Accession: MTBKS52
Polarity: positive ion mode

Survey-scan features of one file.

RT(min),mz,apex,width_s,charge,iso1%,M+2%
4.81,759.051,2.1e1,4,-,-,-
4.84,624.279,5.6e1,6,-,-,-
4.85,695.289,1.6e1,4,-,-,-
4.86,1541.408,1.0e2,3,-,-,-
4.86,1571.412,8.5e1,3,-,-,-
4.86,1511.396,3.3e1,3,-,-,-
4.87,1263.356,1.0e2,2,1,78,-
4.87,798.175,4.6e1,2,-,-,-
4.88,1596.309,4.4e1,3,-,-,-
4.89,874.995,1.4e1,4,-,-,-
4.91,348.089,7.2e1,4,-,-,-
4.91,111.983,2.4e1,7,-,-,-
4.91,565.146,2.2e1,3,-,-,-
4.91,115.966,1.4e1,4,-,-,-
4.94,595.177,1.1e2,4,-,-,-
4.94,273.173,2.1e1,5,-,-,-
4.95,172.002,1.3e1,4,-,-,-
4.95,587.148,1.0e1,4,-,-,-
4.96,112.018,1.5e1,5,-,-,-
4.97,495.139,5.1e1,4,-,-,-
4.97,128.954,4.9e1,5,-,-,-
4.97,446.102,1.4e1,3,-,-,-
4.99,111.988,1.8e1,5,-,-,-
5.00,285.177,6.1e1,4,-,-,-
5.00,803.218,5.3e1,4,-,-,-
5.01,624.274,3.7e1,3,-,-,-
5.01,570.334,8.8e1,5,-,-,-
5.01,186.967,2.8e1,5,-,-,-
5.03,115.965,1.1e1,3,-,-,-
5.04,493.140,6.9e1,4,-,-,-
5.04,693.126,1.8e1,5,-,-,-
5.05,655.204,1.0e2,4,-,-,-
5.05,113.968,6.0e1,11,-,-,-
5.05,701.192,4.5e1,3,-,-,-
5.06,656.191,3.9e1,2,-,-,-
5.07,114.078,9.7e0,7,-,-,-
5.11,657.170,1.7e1,4,-,-,-
5.13,393.198,4.7e1,3,-,-,-
5.15,130.971,6.1e1,16,-,-,-
5.15,111.982,1.8e1,2,-,-,-
